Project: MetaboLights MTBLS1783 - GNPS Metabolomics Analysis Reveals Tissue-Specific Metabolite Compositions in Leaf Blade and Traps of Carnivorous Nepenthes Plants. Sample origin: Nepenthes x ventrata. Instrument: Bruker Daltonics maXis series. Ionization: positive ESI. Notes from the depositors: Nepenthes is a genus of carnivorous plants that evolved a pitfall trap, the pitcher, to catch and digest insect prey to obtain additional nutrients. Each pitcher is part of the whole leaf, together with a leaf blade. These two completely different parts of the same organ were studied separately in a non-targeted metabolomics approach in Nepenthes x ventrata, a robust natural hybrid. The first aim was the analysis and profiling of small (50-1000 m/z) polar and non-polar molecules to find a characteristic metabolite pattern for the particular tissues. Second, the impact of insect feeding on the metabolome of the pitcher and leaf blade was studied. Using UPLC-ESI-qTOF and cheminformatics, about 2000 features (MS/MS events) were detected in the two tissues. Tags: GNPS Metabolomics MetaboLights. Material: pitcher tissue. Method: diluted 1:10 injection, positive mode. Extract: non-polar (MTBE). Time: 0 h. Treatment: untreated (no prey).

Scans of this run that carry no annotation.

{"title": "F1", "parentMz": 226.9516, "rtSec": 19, "mz": [209.152,202.990,191.098,163.076,158.963,110.057,109.103,100.111,90.977,83.083,79.058], "intensity": [69,97,111,80,267,116,116,97,1000,113,54]}

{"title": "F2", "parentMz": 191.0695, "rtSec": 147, "mz": [191.068,177.052,176.046,173.059,163.075,161.060,148.048,147.044,145.063,144.057,131.974,131.061,129.037,127.052,122.030,121.028,120.056,118.040,117.070,116.060,115.054,107.047,105.069,105.043,102.045,101.039,91.054,89.039,83.012,77.038,76.924,76.031,75.021,72.937,65.038,45.032], "intensity": [924,123,539,195,244,68,124,653,266,114,127,66,90,63,64,171,158,63,96,159,1000,93,99,151,495,186,620,100,63,318,62,102,74,72,80,80]}

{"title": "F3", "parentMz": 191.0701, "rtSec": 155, "mz": [191.068,177.049,176.047,174.065,173.060,163.076,161.061,155.062,149.059,147.044,145.065,144.058,131.050,130.041,129.045,129.030,121.066,117.065,116.061,115.054,108.051,107.049,105.044,103.053,102.047,101.038,93.068,91.054,90.046,79.053,78.983,77.039,76.032,75.024,71.059,59.048], "intensity": [891,157,1000,66,244,388,101,205,98,405,362,161,95,162,151,116,259,79,154,704,84,220,161,89,396,112,71,491,62,78,84,194,71,109,80,63]}

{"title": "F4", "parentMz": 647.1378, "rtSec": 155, "mz": [550.016,477.116,469.090,359.070,321.994,274.077,273.077,241.122,190.048,189.053,185.955,183.064,177.055,163.036,155.022,153.018,140.044,139.039,133.090,127.043,124.046,123.070,123.044,117.034], "intensity": [34,32,39,57,45,64,131,30,43,52,42,40,317,33,36,151,125,1000,59,38,33,42,424,53]}

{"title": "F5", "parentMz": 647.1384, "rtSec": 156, "mz": [512.720,475.096,358.083,357.064,353.057,275.072,274.077,273.073,205.050,196.101,193.045,177.054,163.038,153.020,151.038,141.046,140.042,139.039,126.918,123.043,60.080], "intensity": [45,34,43,39,35,50,45,116,73,45,42,236,51,83,77,47,138,1000,31,521,37]}

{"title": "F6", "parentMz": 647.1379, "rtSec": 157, "mz": [595.284,587.236,577.269,375.071,359.064,358.064,357.136,357.061,312.055,275.081,273.075,181.123,177.053,176.069,163.035,154.019,153.019,151.039,140.040,139.039,139.009,123.044], "intensity": [37,43,36,45,37,48,41,70,39,30,127,38,182,39,33,82,87,133,125,1000,30,455]}

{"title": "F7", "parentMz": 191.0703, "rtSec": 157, "mz": [191.072,176.046,174.069,173.059,164.083,163.075,152.068,149.058,147.067,147.045,145.066,144.058,137.060,135.043,127.074,127.053,121.064,121.029,117.071,116.058,115.053,102.045,97.042,91.053,89.041,83.093,80.982,78.983,77.037,76.030,73.026,71.061,68.997,63.023,59.050,55.018], "intensity": [707,1000,73,125,75,156,92,165,75,414,265,72,70,98,72,65,164,76,95,139,388,276,76,590,100,83,97,137,179,79,64,61,59,79,59,146]}

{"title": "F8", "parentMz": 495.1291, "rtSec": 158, "mz": [493.228,447.253,430.117,375.115,357.103,344.953,341.098,339.079,327.081,315.089,291.082,206.056,205.084,205.049,194.977,189.048,179.059,177.055,165.052,163.038,140.039,139.040,135.055,133.032,123.044], "intensity": [45,35,48,37,73,45,45,34,112,47,35,164,34,384,47,48,59,1000,56,116,137,362,47,51,55]}

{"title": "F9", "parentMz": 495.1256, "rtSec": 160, "mz": [495.126,493.148,493.112,478.129,477.120,462.253,384.283,349.074,327.095,312.083,273.072,269.970,255.063,240.915,239.149,217.107,205.048,177.081,177.053,169.064,164.041,163.037,149.063,140.043,139.038,135.049,123.040,121.066], "intensity": [122,49,75,56,63,88,51,88,126,61,73,71,73,73,126,95,90,66,1000,129,83,190,131,134,445,131,66,51]}

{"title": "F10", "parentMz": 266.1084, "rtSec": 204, "mz": [223.062,205.048,182.929,179.108,178.057,177.053,163.043,150.060,137.023,136.048,135.044,127.038,122.071,121.066,105.044,104.992,104.058,103.052,85.027], "intensity": [66,169,68,114,85,1000,44,68,341,68,152,53,48,138,61,73,53,61,48]}

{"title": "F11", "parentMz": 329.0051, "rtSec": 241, "mz": [284.135,251.003,195.941,195.111,174.990,164.079,132.098,119.035,116.994,98.984,45.033], "intensity": [75,92,87,77,139,81,117,104,62,1000,77]}

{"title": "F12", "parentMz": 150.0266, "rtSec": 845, "mz": [150.028,122.031,121.038,121.030,111.042,94.036,93.033,66.042,65.039,53.002], "intensity": [84,56,870,934,45,34,197,54,1000,36]}

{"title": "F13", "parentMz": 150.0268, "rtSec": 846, "mz": [150.027,122.032,121.037,111.045,93.034,65.039], "intensity": [61,90,1000,33,179,763]}

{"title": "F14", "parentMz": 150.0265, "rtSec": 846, "mz": [150.028,122.034,121.030,111.044,93.033,66.041,65.039], "intensity": [71,69,1000,123,210,51,864]}

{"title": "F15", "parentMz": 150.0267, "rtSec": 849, "mz": [150.025,122.033,121.037,93.033,66.042,65.039], "intensity": [77,75,797,203,93,1000]}

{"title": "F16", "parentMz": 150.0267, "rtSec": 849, "mz": [150.026,122.033,121.030,111.044,93.034,66.042,65.039], "intensity": [72,71,914,56,182,33,1000]}

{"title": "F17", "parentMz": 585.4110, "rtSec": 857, "mz": [585.413,583.328,526.230,509.492,487.236,471.192,448.921,322.858,253.058,240.962,210.138,178.968,177.111,164.918,73.027], "intensity": [1000,80,103,87,62,64,57,50,57,82,107,105,100,84,68]}

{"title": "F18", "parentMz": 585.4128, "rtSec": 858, "mz": [585.413,583.560,523.304,509.286,502.868,473.461,391.285,309.137,205.187,139.068,120.968,101.062,83.084], "intensity": [1000,57,83,59,50,64,64,85,99,80,80,163,80]}

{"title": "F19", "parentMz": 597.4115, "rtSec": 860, "mz": [597.409,581.341,566.357,527.870,510.272,429.407,355.232,288.923,283.261,235.148,232.144,152.152,132.985,106.965,104.991,86.097,83.085,57.071], "intensity": [1000,78,97,83,42,44,50,103,66,66,81,58,52,99,66,83,72,81]}

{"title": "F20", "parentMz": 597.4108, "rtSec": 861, "mz": [597.415,595.279,391.302,294.902,277.908,248.127,216.925,201.128,101.059,95.048,93.069,73.029,59.060], "intensity": [1000,55,56,36,102,56,58,60,60,80,100,53,82]}

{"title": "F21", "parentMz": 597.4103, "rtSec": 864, "mz": [597.412,567.584,513.884,470.774,458.343,394.054,319.994,246.152,222.160,204.860,199.107,189.094,177.089,164.925,158.944,59.061], "intensity": [1000,35,37,37,37,50,64,46,45,53,51,56,62,58,69,61]}

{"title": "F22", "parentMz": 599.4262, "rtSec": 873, "mz": [599.432,597.484,597.411,427.301,252.906,227.078,213.091,197.085,86.095,59.064], "intensity": [1000,39,170,41,60,54,58,87,71,48]}

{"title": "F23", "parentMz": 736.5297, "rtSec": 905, "mz": [736.536,721.529,670.808,658.864,600.784,575.482,557.467,492.306,483.314,362.917,337.119,336.257,311.229,285.910,276.135,185.036,164.106,109.102,103.037,90.975,89.060], "intensity": [1000,66,39,39,53,41,36,69,50,46,64,73,68,62,41,50,66,66,60,73,73]}

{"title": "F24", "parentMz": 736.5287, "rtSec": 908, "mz": [736.534,734.399,718.539,704.678,613.901,556.483,492.294,482.309,479.321,474.104,467.246,464.307,423.267,421.410,359.261,321.257,320.255,319.242,287.226,255.239,242.899,203.048,193.122,185.041,172.975,169.851,59.060], "intensity": [1000,18,14,27,18,16,16,63,13,11,13,14,10,11,16,12,28,19,20,18,11,22,17,19,15,14,21]}

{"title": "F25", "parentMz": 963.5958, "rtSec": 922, "mz": [963.608,802.537,772.241,685.369,683.366,682.338,619.527,339.289,265.242,244.211], "intensity": [1000,56,45,82,176,47,73,87,60,69]}

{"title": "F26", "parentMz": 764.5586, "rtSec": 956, "mz": [764.568,747.561,745.454,602.494,584.509,583.465,535.991,356.036,295.055,233.008,208.895,169.025,149.128,133.085,95.089,87.055,85.102,59.060], "intensity": [1000,65,81,81,115,52,78,68,86,94,52,133,102,125,70,60,164,104]}

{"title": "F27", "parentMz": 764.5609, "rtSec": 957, "mz": [764.566,755.486,750.594,720.336,561.477,511.192,497.301,351.182,349.302,303.178,289.905,287.126,170.079,169.048,133.085,99.081,59.059], "intensity": [1000,51,55,62,66,72,70,51,57,80,41,70,103,76,92,78,142]}

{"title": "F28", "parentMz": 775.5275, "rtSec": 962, "mz": [775.535,719.442,702.675,589.401,520.295,519.289,497.303,354.173,272.841,241.069,200.952,185.041,128.953,59.058], "intensity": [1000,66,37,40,88,224,226,61,40,44,73,79,90,86]}

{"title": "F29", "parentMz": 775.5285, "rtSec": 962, "mz": [775.536,662.807,521.310,520.352,520.306,519.307,498.313,497.304,489.106,478.043,475.335,433.170,429.225,342.280,302.216,264.244,227.194,226.951,201.070,185.038,122.104,121.099,74.096], "intensity": [1000,38,69,61,130,125,41,158,45,38,54,42,50,51,44,51,58,72,60,54,53,45,51]}

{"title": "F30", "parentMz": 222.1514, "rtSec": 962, "mz": [207.031,203.141,177.161,165.126,159.121,149.022,146.064,130.102,129.102,99.041,95.058,92.058,91.055,57.953], "intensity": [79,75,115,75,90,121,77,55,207,104,81,141,1000,97]}
